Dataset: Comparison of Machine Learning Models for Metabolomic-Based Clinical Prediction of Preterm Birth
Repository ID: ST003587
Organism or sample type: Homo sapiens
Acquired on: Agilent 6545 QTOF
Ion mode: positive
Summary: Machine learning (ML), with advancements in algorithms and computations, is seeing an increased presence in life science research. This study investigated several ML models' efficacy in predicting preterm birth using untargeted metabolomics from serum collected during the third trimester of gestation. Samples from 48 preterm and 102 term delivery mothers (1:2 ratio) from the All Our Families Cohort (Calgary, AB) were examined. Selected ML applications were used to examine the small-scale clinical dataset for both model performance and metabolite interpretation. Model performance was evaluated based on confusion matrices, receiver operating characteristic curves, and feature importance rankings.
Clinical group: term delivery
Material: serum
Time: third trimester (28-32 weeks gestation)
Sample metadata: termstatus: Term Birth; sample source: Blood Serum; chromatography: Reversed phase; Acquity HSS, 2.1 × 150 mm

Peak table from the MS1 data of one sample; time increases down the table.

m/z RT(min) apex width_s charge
159.554 7.36 3.4e3 4 2
277.139 7.36 3.1e3 3 1
105.033 7.36 2.3e3 4 -
226.052 7.36 1.9e3 3 -
277.083 7.36 1.1e3 4 -
319.067 7.36 1.1e3 3 -
355.210 7.36 1.0e3 4 -
329.097 7.36 9.7e2 3 -
259.129 7.36 8.8e2 4 -
346.086 7.36 5.5e2 3 -
84.959 7.37 2.4e3 8 -
249.109 7.37 1.7e3 5 -
390.249 7.37 1.4e3 4 1
90.976 7.37 1.4e3 3 -
123.080 7.37 1.1e3 8 -
355.143 7.37 1.1e3 3 -
205.075 7.37 9.5e2 3 -
117.091 7.37 9.1e2 4 -
391.066 7.37 8.5e2 2 -
299.151 7.37 8.3e2 3 -
214.917 7.37 7.9e2 2 -
125.986 7.37 7.5e2 9 -
407.173 7.37 6.5e2 2 -
247.093 7.37 6.3e2 4 -
153.554 7.37 6.1e2 5 -
237.041 7.37 5.9e2 2 -
271.090 7.37 5.4e2 2 -
206.088 7.37 5.2e2 3 -
102.970 7.38 2.5e3 8 -
187.065 7.38 2.3e3 3 -
243.055 7.38 2.0e3 4 -
215.059 7.38 1.3e3 3 -
288.921 7.38 1.2e3 2 -
305.028 7.38 7.6e2 2 -
169.053 7.38 6.0e2 2 -
299.010 7.38 5.4e2 2 -
90.507 7.38 2.4e3 46 -
332.127 7.38 1.5e3 3 1
220.039 7.38 1.0e3 4 -
220.934 7.38 9.0e2 2 -
199.181 7.38 6.5e2 4 -
210.080 7.38 6.3e2 3 -
175.071 7.38 5.3e2 2 -
231.097 7.38 5.2e2 5 -
205.143 7.39 1.3e3 3 -
91.504 7.39 1.1e3 12 -
87.044 7.39 8.2e2 3 -
158.154 7.40 9.5e2 3 -
218.115 7.40 6.0e2 3 -
387.204 7.40 1.1e3 3 -
332.182 7.40 8.2e2 4 -
307.098 7.41 1.6e3 4 -
402.169 7.41 1.1e3 2 1
296.256 7.41 9.0e2 4 -
237.109 7.41 7.4e2 7 -
563.244 7.41 5.9e2 4 -
309.128 7.41 3.1e3 6 -
248.117 7.41 2.7e3 4 2
170.083 7.41 2.4e3 8 2
172.028 7.41 9.2e2 8 -
273.106 7.41 6.2e2 5 -
357.192 7.42 1.2e3 4 2
605.355 7.42 7.3e2 3 -
240.129 7.42 2.0e3 5 -
57.069 7.42 1.4e3 7 -
325.093 7.42 1.3e3 4 -
388.088 7.42 1.0e3 4 -
351.190 7.42 8.6e2 2 -
301.284 7.42 5.9e2 5 -
511.233 7.43 3.5e3 4 1
188.000 7.43 3.5e3 6 -
127.112 7.43 3.3e3 6 1
230.144 7.43 2.4e3 5 2
247.121 7.43 2.3e3 3 -
145.122 7.43 1.6e3 6 -
319.083 7.43 1.3e3 5 -
245.620 7.43 1.1e3 4 -
349.157 7.43 1.1e3 5 -
475.257 7.43 9.7e2 4 -
356.195 7.43 9.2e2 3 2
373.663 7.43 8.0e2 3 -
247.620 7.43 7.9e2 4 -
367.172 7.43 6.4e2 7 -
482.739 7.43 6.1e2 4 2
231.143 7.43 5.4e2 3 -
297.130 7.43 5.2e2 7 -
461.268 7.44 2.9e3 3 -
275.117 7.44 2.9e3 4 1
459.292 7.44 2.8e3 3 1
371.098 7.44 2.4e3 5 -
339.219 7.44 2.3e3 3 2
355.194 7.44 2.2e3 3 2
481.274 7.44 2.1e3 3 1
365.125 7.44 1.5e3 4 -
107.966 7.44 1.3e3 4 -
109.101 7.44 1.3e3 7 -
369.188 7.44 9.8e2 8 -
456.283 7.44 5.7e2 4 -
349.204 7.44 2.3e3 3 2
127.072 7.44 1.3e3 2 -
